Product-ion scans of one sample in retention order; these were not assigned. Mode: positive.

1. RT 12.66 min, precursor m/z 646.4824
Tall, > 30 % | 646.4869, 628.4713, 643.4932, 232.1314, 629.4762, 644.4741, 625.4455, 204.0987
Medium, 10–30 % | 613.4503, 562.4428, 421.2682, 362.1769, 349.1585, 351.1819, 234.1430, 352.1912, 627.4318, 236.9428

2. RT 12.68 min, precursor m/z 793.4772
Tall, > 30 % | 184.0714, 793.4838
Medium, 10–30 % | 790.5671, 625.2880, 216.1379, 417.2512, 791.6247, 709.3817, 791.5662, 188.1060, 216.0597, 775.4885
Short, ≤ 10 % | 640.3089, 666.4950, 775.4510, 641.3220, 789.5743, 627.3091

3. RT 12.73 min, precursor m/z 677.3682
Tall, > 30 % | 534.5203, 677.3713, 675.5375, 535.5342
Medium, 10–30 % | 282.2763, 674.5145, 184.0720, 417.3711, 675.4171
Short, ≤ 10 % | 587.5004, 588.4954, 481.3506, 536.5216, 283.2748, 172.1259, 81.0667, 137.0571, 617.3298

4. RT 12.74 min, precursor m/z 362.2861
Tall, > 30 % | 106.0645, 360.3624, 119.0839
Medium, 10–30 % | 91.0523
Short, ≤ 10 % | 268.2971, 240.2759, 107.0694, 360.7388, 360.2802, 319.2321, 342.2953, 345.3010, 360.1694, 115.0546, 120.0878, 359.9267, 328.2806, 360.7083

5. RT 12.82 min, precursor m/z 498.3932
Tall, > 30 % | 216.1358, 201.1120
Medium, 10–30 % | 217.1388
Short, ≤ 10 % | 172.0742, 498.3940, 173.0801, 186.0871, 202.1146, 496.3811, 188.1062, 480.4672, 256.2684, 203.1169, 189.1084, 200.1045, 231.0686, 235.1592, 233.1423

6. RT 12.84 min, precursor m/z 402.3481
Tall, > 30 % | 402.3489
Medium, 10–30 % | 177.0905, 137.0585, 111.0439, 138.0671
Short, ≤ 10 % | 136.0505, 85.1014, 150.0662, 149.0934, 163.0702, 178.0939, 151.0673, 149.0575, 359.2906, 219.1361, 277.2139, 191.1122, 321.2770

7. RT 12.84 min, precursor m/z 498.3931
Tall, > 30 % | 216.1373, 201.1130
Medium, 10–30 % | 217.1404
Short, ≤ 10 % | 498.3987, 202.1159, 186.0881, 480.4686, 172.0719, 496.3712, 200.1078, 145.0859, 496.3265, 188.1032, 454.3575, 242.2484, 184.0723, 187.0950, 234.1432

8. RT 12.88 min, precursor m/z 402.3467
Tall, > 30 % | 402.3440, 137.0556
Medium, 10–30 % | 85.1012, 184.0716, 295.1605, 278.0699, 400.3250, 381.1969
Short, ≤ 10 % | 400.2627, 179.1035, 177.0909, 111.0331, 232.1777, 324.0833, 387.2848, 212.1382, 372.1920, 136.0505

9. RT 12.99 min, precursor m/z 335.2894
Tall, > 30 % | 333.3271
Medium, 10–30 % | 81.0711, 120.0826, 137.1150
Short, ≤ 10 % | 213.2439, 237.2253, 333.2329, 333.1463

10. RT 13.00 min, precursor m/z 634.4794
Tall, > 30 % | 271.2255, 634.4846
Medium, 10–30 % | 285.2365, 364.2716, 632.4560, 631.4943, 257.2090, 493.4638, 357.2781, 631.4770, 109.1024, 95.0840, 618.4495, 197.1841, 619.4500, 394.2286, 279.2610, 123.1153

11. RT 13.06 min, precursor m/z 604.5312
Tall, > 30 % | 604.5274, 340.2806
Medium, 10–30 % | 601.4907, 280.2597, 262.2503, 263.2516, 322.2735, 341.2902
Short, ≤ 10 % | 282.2755, 602.4767, 102.0511, 602.5233, 121.1005, 589.5122, 202.1224, 350.3058, 278.2428, 601.5814

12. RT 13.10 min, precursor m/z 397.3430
Tall, > 30 % | 397.3443
Short, ≤ 10 % | 379.3320, 154.1257, 123.0774, 149.1315, 163.1458, 159.1040, 97.1007, 272.2027, 159.0776, 163.1083, 175.1096, 217.1579, 234.0571, 161.0954, 293.1445, 135.1180, 149.0858

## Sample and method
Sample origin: Mus musculus
Acquired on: maXis
Preparation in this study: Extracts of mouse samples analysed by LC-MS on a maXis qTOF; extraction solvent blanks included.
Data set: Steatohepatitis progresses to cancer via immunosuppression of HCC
